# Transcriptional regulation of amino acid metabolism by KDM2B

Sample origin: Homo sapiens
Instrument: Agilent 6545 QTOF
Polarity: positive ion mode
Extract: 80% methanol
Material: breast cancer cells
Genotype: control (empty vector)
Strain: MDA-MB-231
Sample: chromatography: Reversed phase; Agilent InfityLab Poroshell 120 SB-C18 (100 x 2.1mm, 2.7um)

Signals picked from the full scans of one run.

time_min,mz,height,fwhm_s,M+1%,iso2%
16.76,255.231,1.3e6,5,16,-
16.76,399.346,2.0e5,21,-,-
16.78,317.268,3.1e5,4,-,-
16.78,324.289,1.5e5,10,-,-
16.79,223.205,3.4e5,7,18,-
16.80,308.294,1.6e5,8,-,-
16.81,272.257,3.7e5,4,-,-
16.81,430.387,3.7e5,4,-,-
16.81,298.273,3.1e5,4,-,-
16.81,760.462,1.5e5,8,-,-
16.82,339.206,5.2e5,3,23,-
16.82,241.226,3.1e5,117,-,-
16.83,672.409,1.5e5,5,-,-
16.85,400.378,2.5e5,5,-,-
16.86,367.367,4.0e5,6,23,-
16.86,330.263,2.0e5,13,-,-
16.87,383.139,1.3e6,4,22,-
16.87,372.345,7.2e5,4,23,19
16.87,400.167,4.5e5,4,27,-
16.87,428.198,3.1e5,4,27,-
16.87,480.155,1.8e5,6,40,-
16.87,716.435,1.7e5,8,-,-
16.88,281.258,1.4e6,10,19,-
16.88,388.392,1.1e6,4,28,-
16.89,353.351,1.1e6,9,21,-
16.89,261.242,2.0e5,5,-,-
16.89,278.268,1.7e5,4,-,-
16.91,494.322,2.3e5,8,33,-
16.91,293.174,1.5e5,13,-,-
16.92,414.357,2.1e5,3,-,-
16.93,172.987,1.6e5,15,-,-
16.94,197.010,1.0e6,210,4,-
16.94,185.164,2.3e5,234,-,-
16.95,322.295,1.8e5,3,-,-
16.96,442.367,4.6e5,3,-,-
16.96,381.382,3.9e5,14,24,-
16.96,253.251,2.9e5,3,-,-
16.96,183.101,2.0e5,132,-,-
16.96,385.203,1.7e5,7,-,-
16.96,374.289,1.5e5,6,-,-
16.97,311.294,6.4e5,5,-,-
16.97,326.268,6.0e5,7,20,-
16.97,328.320,4.5e5,7,-,-
16.97,330.299,2.7e5,8,-,-
16.97,458.326,2.6e5,3,31,-
16.97,343.282,1.8e5,4,-,-
16.97,502.292,1.7e5,3,-,-
16.99,636.592,8.5e5,6,35,14
16.99,366.321,6.5e5,4,-,-
16.99,321.239,6.0e5,5,-,-
16.99,341.350,2.5e5,6,-,-
16.99,173.028,1.8e5,4,-,-
16.99,414.411,1.8e5,3,-,-
16.99,703.572,1.7e5,37,50,-
16.99,454.443,1.7e5,20,40,-
17.00,438.266,5.5e5,11,-,-
17.00,425.409,5.3e5,13,34,-
17.00,416.391,4.4e5,48,30,-
17.00,302.268,4.3e5,8,23,-
17.00,397.414,2.3e5,14,-,-
17.00,586.398,2.2e5,30,43,-
17.00,398.374,2.2e5,9,-,-
17.01,410.347,9.2e5,5,-,-
17.01,369.383,6.2e5,11,-,-
17.01,324.252,3.8e5,3,-,-
17.01,323.255,2.2e5,11,-,-
17.01,544.339,1.6e5,4,-,-
17.02,288.252,1.5e6,4,20,-
17.02,253.215,1.0e6,4,23,-
17.02,272.257,4.9e5,6,-,-
17.02,370.294,4.0e5,7,-,-
17.02,293.208,3.4e5,3,-,-
17.03,372.240,2.0e5,5,-,-
17.04,454.373,7.9e5,4,30,-
17.04,298.273,5.2e5,3,-,-
17.04,319.303,2.6e5,18,-,-
17.04,114.055,1.9e5,6,-,-
17.04,439.269,1.7e5,10,-,-
17.06,498.399,6.4e5,5,30,-
17.06,274.273,3.1e5,108,-,-
17.06,438.412,2.1e5,24,-,-
17.07,436.260,1.2e6,3,21,-
17.07,380.197,1.1e6,3,-,-
17.07,700.505,7.8e5,3,45,-
17.07,192.979,5.7e5,193,-,-
17.07,283.072,3.4e5,3,-,-
17.07,395.398,2.4e5,14,33,-
17.08,318.299,1.3e6,19,-,-
17.08,542.424,6.2e5,5,38,-
17.08,414.321,3.7e5,6,43,-
17.08,385.153,1.9e5,3,-,-
17.09,422.289,1.2e6,4,27,-
17.09,405.262,4.7e5,4,31,-
17.09,368.315,3.9e5,6,-,-
17.09,334.295,3.2e5,8,-,-
17.09,265.252,2.4e5,20,-,-
17.09,127.111,2.4e5,3,-,-
17.09,239.127,1.6e5,146,-,-
17.10,381.296,1.0e6,7,27,-
17.10,586.452,8.6e5,4,31,-
17.10,647.645,5.9e5,6,51,-
17.10,407.278,5.2e5,3,-,-
17.10,532.439,3.9e5,45,-,-
17.10,301.273,2.5e5,9,-,-
17.10,424.305,2.3e5,3,-,-
17.10,459.240,2.3e5,6,-,-
17.10,211.180,1.6e5,21,-,-
17.10,696.650,1.5e5,6,-,-
17.11,630.478,6.1e5,4,30,-
17.11,404.371,4.1e5,6,-,-
17.11,458.347,4.1e5,6,30,-
17.11,315.252,2.4e5,3,-,-
17.11,346.331,2.1e5,17,-,-
17.13,502.372,4.8e5,4,28,-
17.13,674.504,2.9e5,4,40,-
17.13,327.336,1.7e5,4,-,-
17.14,341.303,1.0e6,9,25,-
17.16,295.274,5.2e5,14,-,-
17.16,358.331,2.2e5,10,-,-
17.17,330.209,8.0e5,12,-,-
17.17,326.305,5.5e5,7,-,-
17.17,502.316,4.5e5,3,-,-
17.17,546.400,3.3e5,7,-,-
17.17,353.351,1.6e5,4,-,-
17.17,530.347,1.5e5,3,-,-
17.18,303.252,6.4e5,4,-,-
17.18,590.425,3.7e5,6,34,-
17.18,534.332,1.8e5,5,-,-
17.18,325.234,1.6e5,3,-,-
17.18,402.357,1.5e5,15,-,-
17.20,320.279,6.3e5,4,-,-
17.20,634.449,3.2e5,5,37,-
17.20,468.458,2.0e5,26,-,-
17.20,962.633,1.9e5,13,75,-
17.20,127.072,1.8e5,6,-,-
17.20,722.503,1.8e5,6,39,-
17.21,250.085,1.6e6,4,-,-
17.21,407.267,9.2e5,4,30,-
17.21,362.210,7.2e5,4,-,-
17.21,281.258,6.0e5,3,-,-
17.21,678.476,2.4e5,6,47,-
17.21,435.299,2.3e5,4,-,-
17.21,232.075,2.1e5,4,-,-
17.21,336.310,2.1e5,10,-,-
17.21,143.958,1.9e5,204,-,-
17.21,335.164,1.8e5,11,-,-
17.22,424.304,2.2e5,2,-,-
17.22,416.266,1.8e5,6,-,-
17.22,395.398,1.5e5,12,-,-
17.25,492.404,1.1e6,47,36,-
17.25,399.357,7.1e5,5,29,-
17.25,177.980,6.7e5,276,-,-
17.25,426.393,1.7e5,5,-,-
17.25,282.278,1.5e5,5,-,-
17.25,533.441,1.5e5,41,-,-
17.26,199.180,7.4e5,160,14,-
17.26,436.432,3.4e5,24,-,-
17.26,430.406,2.9e5,29,-,-
17.26,456.331,1.8e5,4,-,-
17.26,407.279,1.6e5,6,-,-
17.28,422.289,6.9e5,4,25,-
17.28,424.362,5.0e5,8,-,-
17.28,367.131,4.3e5,5,27,-
17.28,127.111,4.1e5,4,-,-
17.28,515.412,1.6e5,23,-,-
17.28,186.003,1.5e5,12,-,-
17.29,380.336,3.2e5,7,-,-
17.30,275.163,1.6e5,17,-,-
17.32,496.339,3.4e5,6,26,-
17.32,121.987,3.3e5,229,-,-
17.36,688.520,1.2e6,8,32,11
17.36,468.388,6.8e5,8,24,-
17.36,290.268,5.6e5,4,-,-
17.36,381.382,5.0e5,10,25,-
17.36,272.257,4.8e5,6,-,-
17.36,295.223,3.0e5,3,-,-
17.36,440.266,2.7e5,6,-,-
17.36,627.467,2.4e5,8,-,-
17.36,460.292,1.6e5,7,-,-
17.37,732.545,6.4e5,8,40,-
17.37,398.362,2.4e5,4,-,-
17.37,482.368,1.8e5,21,-,-
17.37,357.299,1.7e5,6,-,-
17.37,548.486,1.5e5,21,57,-
17.38,512.415,8.5e5,8,29,-
17.38,181.049,7.4e5,8,-,-
17.38,413.266,3.1e5,6,-,-
17.38,776.573,2.6e5,8,-,-
17.38,500.336,1.9e5,3,-,-
17.39,255.231,1.2e6,5,19,-
17.39,556.440,1.1e6,8,31,-
17.39,300.289,2.7e5,3,-,-
17.40,168.980,7.8e5,222,-,-
17.40,292.284,6.4e5,4,-,-
17.40,275.257,6.1e5,4,18,-
17.40,237.221,2.3e5,15,-,-
17.40,583.440,1.9e5,7,-,-
17.43,289.252,1.6e5,5,-,-
17.44,316.283,1.5e6,5,19,-
17.44,281.247,7.9e5,6,19,-
